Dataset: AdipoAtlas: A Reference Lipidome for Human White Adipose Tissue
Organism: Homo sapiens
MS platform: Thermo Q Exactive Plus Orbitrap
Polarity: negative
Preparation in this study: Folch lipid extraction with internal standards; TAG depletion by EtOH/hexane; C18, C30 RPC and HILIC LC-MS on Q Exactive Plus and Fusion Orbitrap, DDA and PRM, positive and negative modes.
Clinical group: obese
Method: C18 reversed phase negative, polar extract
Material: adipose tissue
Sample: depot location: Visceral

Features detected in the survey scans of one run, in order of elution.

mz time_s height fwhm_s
219.862 100 8.6e4 46
338.859 100 5.5e4 95
199.899 100 9.9e4 44
189.871 100 8.0e4 44
339.074 101 6.0e4 12
148.919 101 4.3e4 145
146.939 101 1.1e6 25
236.078 102 1.0e5 12
308.864 103 5.0e4 46
233.931 103 5.1e4 57
443.831 103 4.1e4 52
291.070 103 4.1e4 19
229.144 105 8.6e4 14
164.072 105 7.0e4 12
173.118 106 3.6e5 12
307.856 106 7.8e4 105
253.145 106 1.1e5 16
193.087 106 8.7e4 12
135.031 107 1.6e5 15
184.916 107 4.5e4 44
205.840 107 2.8e5 41
207.837 107 2.6e5 39
213.873 107 5.5e4 42
157.863 107 4.0e4 40
243.160 107 3.9e4 18
125.873 108 3.5e5 46
194.924 108 5.1e4 160
163.847 108 4.7e4 36
288.937 108 4.6e4 28
270.207 110 7.4e4 15
187.873 111 1.1e5 44
134.895 111 8.2e4 62
360.212 111 7.3e4 14
261.107 111 5.3e4 11
295.155 111 5.2e4 15
163.897 111 7.5e4 47
177.092 112 4.2e4 12
209.834 113 9.2e4 41
201.150 114 4.7e4 28
293.087 115 9.5e4 12
214.051 118 4.7e4 14
146.938 118 9.5e5 14
288.937 119 5.4e4 23
148.939 121 3.9e4 140
293.167 124 5.8e4 4
293.167 127 8.8e4 5
236.102 129 4.2e4 9
211.134 130 1.2e5 14
529.075 130 7.9e4 12
383.072 130 7.8e4 11
272.036 130 7.0e4 9
401.103 130 6.1e4 11
207.139 130 5.2e4 13
559.108 130 4.7e4 12
236.105 130 1.1e6 11
309.171 130 7.0e5 16
221.154 130 6.9e5 12
409.145 130 5.9e5 12
428.069 130 4.2e5 13
418.041 130 3.7e5 12
438.098 130 3.6e5 12
429.150 130 2.8e5 12
393.101 130 2.8e5 12
381.150 130 2.8e5 9
387.286 130 2.3e5 8
423.134 130 1.9e5 10
329.152 130 1.8e5 11
587.359 130 1.5e5 6
195.139 130 1.5e5 4
351.134 130 1.4e5 12
611.317 130 1.4e5 7
491.121 130 1.3e5 13
378.153 130 1.1e5 11
376.098 130 1.0e5 11
497.138 130 9.1e4 10
609.341 130 8.5e4 6
640.270 130 8.2e4 8
267.160 130 7.9e4 13
413.125 130 5.6e4 12
597.063 130 5.3e4 9
337.183 130 5.1e4 11
377.158 130 4.9e4 16
506.085 130 4.8e4 10
419.122 130 4.7e4 13
433.093 130 4.5e4 11
220.146 131 2.1e5 12
231.932 131 1.9e5 257
461.088 131 1.8e5 11
391.074 131 7.0e4 10
209.155 131 6.1e4 16
422.104 131 6.1e4 11
591.046 131 4.4e4 8
293.169 132 8.5e4 7
187.134 133 2.0e5 15
293.184 133 1.1e5 11
143.108 133 5.0e4 23
356.171 133 4.0e4 11
377.137 133 6.1e4 13
393.072 133 4.2e4 11
134.865 134 7.2e5 249
288.936 134 4.6e4 3
195.139 138 3.1e5 11
240.132 138 2.2e5 13
307.116 138 1.0e5 11
196.885 139 5.9e4 127
395.244 140 2.4e5 14
196.142 140 4.4e4 12
288.937 142 5.9e4 10
538.062 142 4.7e4 16
548.091 143 6.4e4 15
320.886 144 2.6e5 132
192.929 144 1.2e5 241
146.939 145 1.1e6 84
558.119 145 6.8e4 15
322.887 145 4.7e4 142
459.202 146 4.7e4 7
227.129 148 7.2e4 13
194.082 149 2.7e5 12
126.881 149 1.7e5 175
182.897 150 1.0e5 157
197.890 150 5.1e4 93
215.165 150 4.8e4 12
191.932 151 5.3e4 79
326.830 153 4.0e4 48
180.900 153 3.1e5 168
239.949 153 1.4e5 106
388.874 153 1.3e5 91
456.861 153 1.1e5 105
472.834 153 7.3e4 60
288.937 153 6.6e4 11
249.150 153 5.4e4 16
138.907 154 7.0e4 84
310.858 154 6.4e4 81
304.909 155 6.3e4 129
160.976 157 5.6e4 57
136.910 158 2.1e5 169
248.887 158 5.0e4 76
540.821 158 3.8e4 39
112.986 158 1.0e6 6
249.978 158 2.6e5 221
234.761 158 1.6e5 54
145.942 158 4.2e4 150
264.872 159 4.2e4 35
288.937 162 6.2e4 12
206.973 162 1.2e6 11
293.087 164 6.2e4 19
267.196 165 1.8e5 11
172.868 165 1.2e5 171
311.223 165 6.8e4 30
232.764 166 2.2e5 74
311.186 166 1.0e5 11
208.098 166 4.1e4 11
286.051 168 1.5e5 11
325.202 168 4.6e4 12
128.878 169 1.2e5 98
187.861 169 5.3e4 80
329.991 169 4.3e4 12
319.098 169 3.9e4 8
327.994 169 7.2e4 11
291.103 169 6.7e4 9
160.976 170 5.5e4 19
307.158 170 4.0e4 10
157.123 171 7.8e4 15
267.151 172 4.2e4 12
162.839 173 1.8e5 145
170.871 173 1.8e5 120
469.110 173 7.4e4 13
206.973 173 1.2e6 30
160.842 173 1.8e5 137
411.078 173 7.0e4 13
463.093 173 6.0e4 13
365.140 173 5.4e4 17
333.135 174 6.7e5 13
297.153 174 5.7e5 17
230.766 174 1.7e5 80
350.125 174 1.7e5 13
323.106 174 1.0e5 11
209.834 174 6.5e4 95
479.065 174 5.2e4 13
241.946 174 4.9e4 99
553.285 174 4.5e4 7
266.147 174 4.3e4 11
537.098 174 3.7e4 10
401.123 174 1.4e5 12
229.920 174 5.0e4 95
503.201 174 3.8e4 16
207.919 175 7.7e4 79
395.106 175 7.7e4 13
236.759 175 5.0e4 71
164.836 176 6.1e4 108
437.254 176 2.6e5 15
112.986 179 1.1e6 4
384.862 184 7.2e4 125
112.986 185 1.1e6 5
293.139 185 7.6e4 12
524.849 185 6.4e4 108
239.165 185 5.0e4 21
171.139 186 1.2e5 19
288.937 188 6.8e4 20
288.937 191 7.7e4 5
277.181 191 1.6e5 12
160.976 191 6.2e4 18
239.067 192 1.5e5 12
660.168 192 6.7e4 13
322.166 192 6.2e4 12
293.212 199 4.4e4 15
176.979 200 3.9e4 164
288.937 200 7.0e4 13
371.901 200 6.0e4 197
316.874 201 5.8e4 102
222.985 203 5.0e4 230
260.916 203 4.3e4 135
501.100 203 4.4e4 13
592.837 204 3.9e4 94
462.879 206 7.2e4 238
206.973 209 9.3e5 4
277.144 209 5.4e4 11
328.904 210 6.7e4 257
288.937 212 7.7e4 8
295.228 212 5.3e4 15
313.181 213 3.8e4 12
369.127 214 4.2e4 13
394.296 215 4.5e4 8
515.131 215 4.1e4 15
247.170 216 4.4e4 13
206.973 217 9.6e5 27
379.156 217 2.3e5 15
303.154 217 1.2e5 11
300.067 217 7.4e4 11
447.143 217 6.7e4 15
393.249 218 1.1e5 12
479.265 220 5.2e4 12
310.177 220 2.1e5 9
377.161 222 1.7e5 12
279.163 222 6.5e4 11
325.202 223 2.4e5 12
315.254 223 1.5e5 12
415.318 223 1.0e5 10
445.149 223 5.1e4 11
394.152 223 4.1e4 9
288.937 224 7.6e4 12
291.160 224 4.9e4 13
326.205 225 5.3e4 11
167.837 226 6.7e4 90
132.868 228 1.2e6 3
288.937 228 8.0e4 8
294.953 238 1.1e5 80
419.153 239 4.1e4 10
206.973 242 8.7e5 3
288.937 242 8.2e4 11
295.228 244 2.8e5 13
243.196 244 3.8e4 10
206.973 245 8.9e5 10
221.155 246 6.7e4 9
353.200 246 8.6e5 12
421.188 246 9.0e4 11
288.936 247 7.6e4 4
299.919 248 4.6e4 217
512.299 250 4.4e4 15
293.212 252 6.0e4 11
277.181 253 2.0e5 10
278.184 254 3.8e4 11
319.228 255 1.4e5 12
271.228 255 8.3e4 13
387.156 257 7.0e4 8
169.833 258 5.3e4 24
326.188 259 1.9e5 6
422.230 260 7.4e4 13
465.214 260 3.9e4 13
489.214 260 3.7e4 14
397.226 261 4.2e5 12
421.227 261 3.7e5 13
339.218 261 8.6e4 10
234.150 264 4.9e4 10
393.172 266 2.9e5 15
327.180 266 1.0e5 16
529.146 266 5.0e4 15
327.191 267 4.2e4 13
383.143 267 4.1e4 15
455.142 267 3.7e4 14
326.188 268 4.5e5 16
441.253 268 2.2e5 10
461.159 268 1.1e5 15
168.836 268 4.4e4 173
523.130 268 4.2e4 11
410.162 268 3.9e4 15
206.973 270 8.1e5 29
221.025 270 7.4e4 331
170.833 271 6.8e4 179
288.937 271 9.3e4 27
297.243 274 1.9e5 13
485.279 274 9.5e4 10
378.157 274 5.4e4 9
429.154 276 5.4e4 11
361.167 276 2.0e5 11
538.315 277 1.6e5 15
387.215 277 4.5e4 10
298.247 277 4.3e4 14
319.228 278 3.6e5 11
288.936 278 8.1e4 10
320.231 280 7.2e4 11
529.305 280 4.9e4 12
288.936 288 8.8e4 5
294.953 289 1.3e5 23
371.223 289 1.1e5 9
358.210 289 4.2e4 9
356.924 289 4.4e4 98
357.207 290 1.8e5 9
667.063 291 8.3e4 17
612.331 291 4.8e4 12
666.060 292 1.9e5 17
294.953 292 1.3e5 3
289.181 295 5.1e4 9
158.975 297 8.5e5 79
443.197 297 6.9e4 11
433.169 297 6.0e4 13
414.244 298 9.6e4 11
386.249 298 5.4e4 8
423.140 298 4.6e4 14
249.150 299 1.2e5 10
136.872 300 5.2e4 121
134.875 300 4.8e4 138
172.830 300 3.8e4 167
656.318 302 4.2e4 11
356.924 303 3.9e4 26
588.331 304 3.5e5 13
345.228 304 4.4e4 9
389.254 305 4.4e4 9
257.176 307 6.7e4 10
500.278 308 2.4e5 10
385.140 308 9.2e4 12
206.973 309 7.5e5 74
564.331 311 1.2e6 13
632.318 311 1.3e5 12
700.306 311 5.9e4 12
295.228 314 7.8e4 16
347.171 316 8.2e4 9
476.278 316 1.3e5 11
417.135 316 3.8e4 8
288.937 317 9.5e4 29
526.315 317 5.9e4 15
127.870 317 4.9e4 71
408.191 318 3.9e4 17
264.160 319 4.3e5 30
407.187 319 1.8e5 14
207.837 320 6.8e4 68
309.186 320 4.0e4 10
167.837 321 6.3e4 87
475.175 323 6.3e4 17
169.833 323 5.6e4 67
288.936 324 9.0e4 5
125.873 325 7.8e4 70
205.839 325 7.0e4 70
288.936 328 8.8e4 7
271.228 330 1.1e5 10
358.260 330 4.7e4 9
337.205 330 6.0e5 11
333.150 332 3.8e4 8
405.193 333 7.2e4 11
509.288 333 4.0e4 9
328.098 334 9.9e4 10
307.195 334 9.3e4 10
356.924 335 4.2e4 23
388.253 338 5.0e4 9
372.275 339 6.8e5 10
362.247 339 1.3e5 10
288.936 339 8.8e4 7
421.281 339 4.5e4 9
644.851 341 4.7e4 96
387.156 342 1.4e5 11
243.953 343 5.1e4 62
288.936 344 9.6e4 6
234.761 344 5.1e4 63
356.924 344 3.8e4 8
416.374 345 6.3e4 9
178.978 346 1.1e6 10
310.931 346 5.2e5 173
294.953 346 1.5e5 103
288.936 347 8.4e4 3
443.349 347 4.7e4 9
178.978 351 1.0e6 3
299.202 351 4.9e4 7
388.343 352 6.5e4 11
676.305 352 4.1e4 15
178.978 352 1.1e6 12
540.331 352 7.4e5 13
608.318 352 9.4e4 15
590.346 352 6.8e4 15
510.292 355 5.8e4 10
588.898 355 4.7e4 55
449.219 356 4.5e4 9
509.288 357 2.0e5 11
382.235 357 6.4e4 10
381.232 358 3.5e5 10
288.936 358 9.4e4 24
354.114 360 3.9e4 9
134.865 364 7.3e5 53
271.228 364 1.2e5 10
447.352 364 4.6e4 12
255.233 365 7.0e4 12
